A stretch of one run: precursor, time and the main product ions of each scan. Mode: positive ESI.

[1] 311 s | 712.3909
101.0745 ... 8,
102.0586 ... 37,
115.0933 ... 23,
116.0721 ... 7,
184.1046 ... 8,
187.1496 ... 13,
198.1214 ... 15,
199.1273 ... 12,
226.1187 ... 32,
226.2171 ... 35,
244.2294 ... 7,
280.0841 ... 8,
310.2294 ... 7,
314.1625 ... 6,
328.2494 ... 33,
329.2267 ... 7,
354.3671 ... 7,
356.2476 ... 28,
357.2533 ... 12,
359.1756 ... 7,
376.2550 ... 11,
377.2706 ... 9,
398.2370 ... 100,
399.2388 ... 18,
485.3060 ... 8,
492.2987 ... 12,
704.3824 ... 9,
712.3895 ... 23

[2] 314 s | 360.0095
106.0564 ... 4,
117.9973 ... 6,
121.1012 ... 5,
127.0546 ... 5,
132.1044 ... 12,
146.1178 ... 10,
197.2139 ... 5,
212.2348 ... 11,
227.8004 ... 5,
256.2614 ... 77,
274.9970 ... 4,
288.9422 ... 7,
298.2728 ... 5,
299.2500 ... 4,
300.2899 ... 100,
301.1724 ... 6,
301.2927 ... 9,
305.1672 ... 5,
306.3556 ... 6,
320.0548 ... 6,
339.3275 ... 5

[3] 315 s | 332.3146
95.0880 ... 2,
102.0961 ... 10,
110.0704 ... 2,
132.1042 ... 2,
133.9717 ... 2,
135.0240 ... 2,
146.1154 ... 3,
150.1202 ... 3,
165.0426 ... 2,
165.9822 ... 2,
183.9995 ... 1,
192.9834 ... 2,
214.0170 ... 1,
225.1628 ... 1,
226.2485 ... 4,
234.1377 ... 1,
244.2664 ... 1,
247.0857 ... 2,
270.2772 ... 100,
271.2833 ... 12,
272.2887 ... 2,
276.8452 ... 1,
277.1468 ... 1,
288.2660 ... 2,
297.1166 ... 1,
314.3048 ... 15,
315.3114 ... 4,
332.3154 ... 57

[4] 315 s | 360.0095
98.0928 ... 6,
121.1074 ... 5,
130.0803 ... 5,
131.0862 ... 5,
132.1082 ... 10,
133.9723 ... 6,
147.1117 ... 6,
164.9862 ... 4,
175.1151 ... 5,
185.0615 ... 5,
191.0448 ... 5,
193.1955 ... 6,
194.1456 ... 4,
238.2428 ... 5,
247.0117 ... 5,
251.0767 ... 4,
256.2603 ... 48,
259.0893 ... 7,
270.9529 ... 6,
273.1349 ... 6,
300.2279 ... 4,
300.2877 ... 100,
301.2928 ... 6,
321.0050 ... 6,
325.2735 ... 5,
338.2129 ... 5,
340.2898 ... 4,
357.3085 ... 14

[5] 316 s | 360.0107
95.0893 ... 6,
98.1006 ... 6,
112.0696 ... 7,
121.1076 ... 6,
129.1042 ... 7,
131.0605 ... 7,
132.1020 ... 10,
137.1446 ... 7,
144.0027 ... 5,
148.1225 ... 7,
158.9569 ... 6,
219.2114 ... 7,
256.2633 ... 61,
272.2570 ... 6,
276.9921 ... 6,
292.0451 ... 6,
294.9133 ... 5,
300.2876 ... 100,
301.3030 ... 7,
312.2435 ... 7,
335.1619 ... 5,
344.3174 ... 6

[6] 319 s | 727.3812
115.0890 ... 21,
132.1051 ... 12,
187.1444 ... 15,
198.1242 ... 15,
215.1416 ... 17,
226.1198 ... 100,
227.1273 ... 9,
233.1460 ... 51,
254.2470 ... 13,
265.1222 ... 12,
327.1704 ... 15,
330.1630 ... 12,
343.1959 ... 19,
361.2003 ... 12,
384.2741 ... 20,
394.1578 ... 14,
412.2574 ... 10,
440.2401 ... 12,
441.2255 ... 22,
458.2568 ... 100,
459.2589 ... 32,
498.3605 ... 11,
555.2665 ... 10,
589.2967 ... 12,
607.3151 ... 29,
608.3093 ... 15,
661.4332 ... 14,
727.3770 ... 35

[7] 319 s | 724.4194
102.0587 ... 18,
115.0889 ... 35,
132.1035 ... 12,
136.0797 ... 9,
198.1254 ... 15,
215.1389 ... 12,
226.1180 ... 82,
227.1169 ... 9,
230.1098 ... 9,
233.1486 ... 41,
247.1069 ... 8,
265.1179 ... 14,
327.1688 ... 16,
343.1895 ... 19,
344.1828 ... 9,
376.1449 ... 10,
384.2719 ... 15,
394.1519 ... 12,
440.2531 ... 8,
441.2338 ... 31,
442.2439 ... 9,
458.2586 ... 100,
459.2562 ... 32,
460.2622 ... 10,
493.2334 ... 10,
498.3485 ... 9,
607.3114 ... 29,
608.3096 ... 14

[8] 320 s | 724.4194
102.0598 ... 13,
115.0895 ... 30,
132.1040 ... 12,
187.1449 ... 8,
198.1236 ... 14,
215.1445 ... 9,
226.1192 ... 61,
227.1200 ... 9,
233.1478 ... 34,
247.1040 ... 7,
254.2462 ... 7,
327.1636 ... 25,
343.1980 ... 19,
344.1865 ... 7,
345.1758 ... 8,
356.2825 ... 7,
361.2061 ... 16,
384.2755 ... 8,
394.1576 ... 8,
440.2448 ... 13,
441.2318 ... 23,
458.2589 ... 100,
459.2605 ... 18,
520.7505 ... 7,
589.2975 ... 10,
607.3103 ... 35,
608.3091 ... 13,
661.4105 ... 7

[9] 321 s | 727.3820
102.0579 ... 9,
115.0882 ... 22,
187.1447 ... 20,
198.1250 ... 11,
215.1396 ... 6,
226.1201 ... 65,
227.1219 ... 7,
231.0981 ... 10,
233.1494 ... 17,
244.1285 ... 8,
309.1551 ... 6,
327.1642 ... 18,
343.1936 ... 8,
361.2091 ... 6,
376.1394 ... 8,
384.2689 ... 7,
394.1544 ... 11,
441.2310 ... 13,
458.2601 ... 55,
459.2624 ... 17,
485.7158 ... 7,
493.2331 ... 7,
498.3576 ... 8,
607.3008 ... 15,
705.3546 ... 13,
705.8640 ... 6,
718.8782 ... 9,
727.3797 ... 100

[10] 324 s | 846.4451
107.0899 ... 1,
111.0464 ... 4,
119.0441 ... 2,
119.0887 ... 74,
120.0934 ... 6,
129.0562 ... 6,
133.0678 ... 1,
135.0593 ... 1,
135.0830 ... 30,
136.0863 ... 5,
147.0678 ... 9,
173.0987 ... 1,
233.0812 ... 1,
242.0768 ... 1,
281.1386 ... 21,
282.1444 ... 3,
295.1199 ... 2,
415.2096 ... 45,
416.2165 ... 11,
417.2122 ... 2,
437.0900 ... 1,
437.1921 ... 100,
438.1973 ... 2,
622.0227 ... 1

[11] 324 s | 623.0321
269.9373 ... 5,
274.9335 ... 3,
287.9455 ... 4,
289.9413 ... 4,
290.9272 ... 4,
311.9473 ... 4,
329.9552 ... 4,
331.9518 ... 9,
333.9483 ... 4,
349.9596 ... 4,
351.9576 ... 9,
352.9455 ... 4,
353.9517 ... 5,
393.9693 ... 19,
395.9663 ... 4,
413.9757 ... 13,
415.9732 ... 14,
455.9854 ... 20,
457.9830 ... 6,
475.9926 ... 21,
477.9886 ... 44,
478.9791 ... 4,
540.0060 ... 100,
541.0099 ... 13,
558.0149 ... 32,
559.0208 ... 5,
623.0320 ... 98

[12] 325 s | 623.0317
125.9961 ... 4,
269.9380 ... 5,
287.9448 ... 4,
289.9429 ... 8,
290.9240 ... 4,
291.9383 ... 4,
311.9464 ... 3,
329.9567 ... 5,
331.9532 ... 13,
333.9492 ... 4,
351.9595 ... 11,
353.9541 ... 4,
373.9606 ... 4,
393.9693 ... 25,
395.9686 ... 4,
411.9778 ... 4,
413.9743 ... 16,
415.9710 ... 14,
416.9648 ... 3,
455.9859 ... 18,
457.9850 ... 6,
475.9930 ... 24,
477.9883 ... 40,
478.9868 ... 4,
540.0062 ... 100,
541.0089 ... 12,
558.0157 ... 31,
623.0328 ... 90

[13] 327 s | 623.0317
125.9936 ... 3,
247.9302 ... 3,
269.9355 ... 4,
287.9466 ... 4,
289.9424 ... 7,
290.9265 ... 6,
291.9370 ... 4,
329.9559 ... 4,
331.9534 ... 13,
333.9482 ... 3,
351.9598 ... 7,
353.9533 ... 5,
373.9626 ... 4,
393.9695 ... 23,
395.9679 ... 4,
413.9769 ... 13,
415.9721 ... 13,
455.9851 ... 21,
457.9811 ... 6,
475.9918 ... 23,
477.9886 ... 37,
478.9859 ... 5,
540.0054 ... 100,
541.0080 ... 11,
558.0151 ... 33,
559.0182 ... 3,
602.0270 ... 3,
623.0323 ... 87

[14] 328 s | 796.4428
102.0602 ... 18,
115.0881 ... 24,
130.0530 ... 8,
187.1428 ... 10,
197.1256 ... 6,
198.1245 ... 14,
226.1172 ... 100,
227.1241 ... 13,
231.0968 ... 9,
231.1127 ... 10,
244.1264 ... 17,
254.2432 ... 7,
259.1333 ... 8,
309.1518 ... 15,
327.1676 ... 18,
328.1620 ... 9,
356.2682 ... 11,
384.2684 ... 8,
385.2735 ... 6,
412.2441 ... 6,
440.2525 ... 7,
473.2403 ... 7,
729.9263 ... 6,
730.9266 ... 8,
755.4228 ... 8,
769.4197 ... 8,
787.4211 ... 6,
787.9235 ... 12

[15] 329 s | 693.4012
102.0584 ... 35,
115.0890 ... 81,
116.0947 ... 12,
152.1119 ... 10,
154.1076 ... 9,
169.1398 ... 15,
181.0989 ... 9,
187.1483 ... 10,
198.1262 ... 37,
226.1186 ... 100,
227.1231 ... 25,
231.1036 ... 21,
302.3047 ... 24,
309.1451 ... 12,
324.2823 ... 10,
327.1618 ... 34,
330.1689 ... 13,
340.2446 ... 63,
341.2435 ... 14,
350.2076 ... 9,
441.2494 ... 11,
452.7377 ... 9,
455.3281 ... 13,
461.2440 ... 14,
475.2069 ... 12,
557.3595 ... 9,
558.3031 ... 11,
575.3167 ... 9

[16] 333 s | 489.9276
102.0600 ... 100,
115.0890 ... 34,
121.1061 ... 15,
135.1183 ... 21,
136.0794 ... 23,
144.0677 ... 15,
149.1377 ... 15,
181.1024 ... 17,
209.0940 ... 23,
226.1194 ... 36,
243.1112 ... 23,
254.2472 ... 27,
338.2744 ... 23,
363.1382 ... 15,
393.1595 ... 31,
421.1672 ... 17,
433.1736 ... 20,
441.1957 ... 27,
441.6973 ... 15,
463.7116 ... 34,
464.1863 ... 18,
467.7086 ... 16,
471.7159 ... 17,
472.2162 ... 27,
477.1989 ... 18,
481.6971 ... 21,
485.7102 ... 22,
486.2105 ... 18

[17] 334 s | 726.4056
102.0586 ... 46,
115.0891 ... 78,
169.1353 ... 8,
187.1460 ... 14,
198.1250 ... 20,
209.0881 ... 9,
213.0818 ... 10,
226.1196 ... 100,
231.0988 ... 20,
237.2191 ... 9,
254.2494 ... 76,
255.2488 ... 15,
272.2607 ... 13,
327.1599 ... 14,
356.2787 ... 47,
357.2869 ... 10,
366.2592 ... 10,
384.2775 ... 54,
385.2802 ... 12,
520.3306 ... 29,
521.3353 ... 16,
525.7692 ... 9,
526.1992 ... 8,
526.2630 ... 8,
534.7743 ... 9,
717.4045 ... 12,
717.9037 ... 10,
726.4044 ... 55

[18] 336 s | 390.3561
132.1028 ... 9,
133.0925 ... 1,
146.1191 ... 12,
147.1219 ... 3,
194.1381 ... 1,
217.0233 ... 1,
228.1198 ... 1,
234.1736 ... 1,
240.2647 ... 5,
247.0829 ... 1,
251.0929 ... 1,
256.2698 ... 2,
266.2783 ... 3,
284.2936 ... 12,
285.3018 ... 4,
289.0104 ... 1,
319.2225 ... 1,
328.3184 ... 100,
329.1676 ... 1,
329.3230 ... 18,
330.3223 ... 4,
331.9027 ... 1,
372.3439 ... 2,
373.9651 ... 2,
375.3068 ... 1,
387.1446 ... 1,
388.3491 ... 2,
390.3553 ... 78

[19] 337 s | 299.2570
100.0797 ... 12,
106.0884 ... 3,
121.1040 ... 2,
123.1218 ... 2,
133.0237 ... 2,
135.0851 ... 2,
162.0990 ... 1,
165.9772 ... 2,
174.0151 ... 1,
180.9103 ... 2,
192.9655 ... 2,
210.2146 ... 1,
229.0939 ... 2,
230.2535 ... 2,
237.2151 ... 2,
240.2646 ... 5,
243.2193 ... 1,
246.9931 ... 2,
256.2608 ... 3,
266.9932 ... 2,
282.2787 ... 100,
283.2824 ... 18,
284.2930 ... 6,
299.2585 ... 3

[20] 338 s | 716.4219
102.0595 ... 12,
115.0897 ... 42,
132.1063 ... 8,
169.1324 ... 6,
187.1449 ... 12,
198.1255 ... 21,
226.1196 ... 100,
227.1196 ... 7,
229.1232 ... 8,
231.0977 ... 21,
233.1512 ... 25,
244.1275 ... 6,
309.1540 ... 9,
310.1499 ... 9,
327.1673 ... 19,
330.1668 ... 8,
343.1953 ... 14,
361.2073 ... 9,
368.2751 ... 8,
376.1450 ... 7,
384.2717 ... 8,
394.1663 ... 6,
440.2493 ... 11,
441.2366 ... 18,
458.2584 ... 47,
459.2639 ... 12,
607.3077 ... 15,
608.3093 ... 6

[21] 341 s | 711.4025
101.0835 ... 6,
102.0591 ... 61,
109.1027 ... 6,
115.0908 ... 100,
116.0905 ... 9,
187.1462 ... 6,
198.1198 ... 13,
203.1034 ... 6,
226.1192 ... 62,
227.1241 ... 12,
231.1054 ... 10,
244.1273 ... 15,
283.1386 ... 6,
309.1418 ... 11,
326.2700 ... 7,
327.1660 ... 14,
327.2623 ... 6,
354.2650 ... 48,
355.2730 ... 10,
356.2741 ... 10,
384.2729 ... 8,
465.2303 ... 7,
468.3448 ... 8,
490.3251 ... 14,
491.3363 ... 7,
526.2666 ... 16,
527.2549 ... 9,
711.3943 ... 33

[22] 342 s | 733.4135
102.0325 ... 9,
102.0601 ... 63,
115.0915 ... 96,
116.0895 ... 8,
130.0483 ... 8,
187.1429 ... 20,
198.1245 ... 16,
226.0822 ... 10,
226.1187 ... 100,
227.1181 ... 14,
231.0957 ... 17,
244.1279 ... 9,
268.2640 ... 54,
309.1626 ... 12,
321.2480 ... 8,
370.3044 ... 22,
371.3014 ... 16,
379.2947 ... 9,
381.2884 ... 8,
398.2864 ... 53,
399.2931 ... 11,
407.2035 ... 10,
420.2667 ... 10,
526.2654 ... 11,
534.3567 ... 21,
534.7787 ... 19,
535.2753 ... 8,
733.4207 ... 22

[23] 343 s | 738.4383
101.0754 ... 10,
102.0605 ... 12,
115.0905 ... 16,
132.1022 ... 15,
198.1220 ... 12,
226.1212 ... 100,
227.1239 ... 14,
233.1492 ... 39,
234.1507 ... 18,
309.1544 ... 14,
327.1592 ... 28,
330.1645 ... 24,
343.1956 ... 13,
361.2044 ... 21,
394.1637 ... 13,
412.3051 ... 38,
440.2499 ... 12,
441.2318 ... 23,
442.2389 ... 22,
458.2108 ... 11,
458.2603 ... 92,
459.2625 ... 27,
493.2294 ... 13,
607.3045 ... 45,
608.3127 ... 12,
687.3612 ... 15,
689.4337 ... 9,
719.3871 ... 10

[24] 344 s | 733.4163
102.0593 ... 63,
115.0900 ... 100,
169.1348 ... 10,
185.0912 ... 12,
187.1428 ... 16,
198.1274 ... 21,
226.1194 ... 80,
227.1193 ... 11,
233.2305 ... 8,
251.2374 ... 16,
268.1241 ... 10,
268.2625 ... 49,
269.2596 ... 16,
286.2711 ... 9,
327.1605 ... 15,
352.2798 ... 12,
370.2940 ... 32,
398.2833 ... 46,
399.2936 ... 19,
512.3655 ... 8,
526.2549 ... 10,
526.7636 ... 8,
534.3450 ... 26,
534.7667 ... 21,
575.3266 ... 8,
622.0287 ... 9,
724.9016 ... 10,
733.4141 ... 48

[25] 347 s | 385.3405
95.0931 ... 3,
102.0589 ... 2,
109.1061 ... 5,
112.0759 ... 2,
123.1242 ... 2,
129.1049 ... 26,
130.0891 ... 100,
131.0911 ... 6,
131.1331 ... 2,
133.9724 ... 2,
147.1158 ... 57,
148.1178 ... 3,
154.1691 ... 2,
165.1268 ... 2,
205.0513 ... 2,
233.1036 ... 2,
238.2599 ... 2,
239.2486 ... 2,
245.1475 ... 2,
256.2629 ... 7,
269.0580 ... 2,
269.9831 ... 2,
303.1932 ... 2,
323.1611 ... 3,
349.3182 ... 2,
350.3180 ... 2,
368.3141 ... 2,
385.3422 ... 17

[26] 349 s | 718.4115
102.0590 ... 49,
115.0895 ... 100,
116.0928 ... 8,
187.1425 ... 13,
198.1246 ... 12,
203.1032 ... 5,
213.0841 ... 6,
226.1187 ... 76,
227.1203 ... 9,
231.0984 ... 15,
327.1672 ... 10,
340.2853 ... 5,
367.2973 ... 7,
368.2781 ... 30,
369.2700 ... 9,
384.2874 ... 6,
461.2419 ... 6,
464.3535 ... 8,
482.3560 ... 8,
504.3537 ... 14,
523.7798 ... 6,
526.2643 ... 6,
526.7539 ... 13,
534.7704 ... 16,
535.2850 ... 5,
544.2643 ... 5,
558.2820 ... 5,
718.4106 ... 29

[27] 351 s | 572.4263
97.0844 ... 9,
102.0587 ... 34,
109.1103 ... 7,
115.0905 ... 100,
116.0532 ... 6,
116.0742 ... 41,
120.0912 ... 6,
133.1006 ... 8,
181.1006 ... 8,
187.1489 ... 21,
188.0574 ... 7,
188.1300 ... 48,
189.1302 ... 8,
199.1110 ... 6,
205.1560 ... 23,
207.1035 ... 8,
208.1057 ... 16,
226.1187 ... 28,
244.1338 ... 7,
299.0927 ... 7,
312.1810 ... 6,
324.0856 ... 10,
340.2834 ... 7,
368.2784 ... 20,
419.2464 ... 7,
555.4112 ... 6,
569.2454 ... 7,
572.4216 ... 10

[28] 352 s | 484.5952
95.0904 ... 13,
102.0582 ... 100,
103.0634 ... 12,
109.1047 ... 14,
115.0906 ... 32,
136.0779 ... 22,
181.1028 ... 22,
209.0894 ... 24,
226.1171 ... 26,
233.1168 ... 11,
243.1164 ... 12,
260.1422 ... 24,
327.1688 ... 14,
368.2847 ... 16,
371.1502 ... 14,
393.1569 ... 17,
415.1593 ... 11,
433.1663 ... 24,
441.6833 ... 14,
442.1698 ... 11,
442.6829 ... 10,
450.1904 ... 24,
463.7063 ... 13,
464.2127 ... 11,
464.6999 ... 10,
472.2048 ... 20,
474.1662 ... 22,
476.6954 ... 10

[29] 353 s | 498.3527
102.0592 ... 24,
113.0637 ... 3,
115.0896 ... 100,
116.0973 ... 6,
135.1205 ... 3,
140.0750 ... 5,
144.1075 ... 3,
161.0188 ... 3,
179.0572 ... 3,
181.0966 ... 3,
202.1083 ... 3,
208.1023 ... 4,
219.2082 ... 4,
226.1189 ... 10,
237.1507 ... 3,
237.2184 ... 4,
250.1160 ... 5,
254.2482 ... 19,
255.2531 ... 5,
268.1265 ... 4,
338.2727 ... 2,
356.2796 ... 3,
365.6816 ... 3,
406.1720 ... 4,
436.0973 ... 3,
442.2027 ... 3

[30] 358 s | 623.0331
125.9947 ... 4,
204.9720 ... 4,
247.9329 ... 3,
287.9453 ... 5,
289.9428 ... 9,
290.9272 ... 5,
311.9465 ... 4,
329.9570 ... 5,
331.9525 ... 12,
333.9480 ... 4,
351.9608 ... 10,
352.9460 ... 4,
353.9525 ... 6,
391.9734 ... 4,
393.9699 ... 25,
395.9687 ... 4,
413.9762 ... 18,
415.9703 ... 15,
455.9872 ... 21,
457.9884 ... 6,
475.9924 ... 26,
477.9887 ... 37,
478.9817 ... 5,
540.0062 ... 100,
541.0079 ... 14,
558.0164 ... 33,
559.0190 ... 4,
623.0326 ... 92

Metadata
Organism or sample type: Bacillus subtilis
Acquired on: maXis
Study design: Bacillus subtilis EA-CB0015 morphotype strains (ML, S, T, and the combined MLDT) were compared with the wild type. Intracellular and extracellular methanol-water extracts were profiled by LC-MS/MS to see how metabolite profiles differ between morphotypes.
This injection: genotype: morphotype ML; strain: EA-CB0015
Project: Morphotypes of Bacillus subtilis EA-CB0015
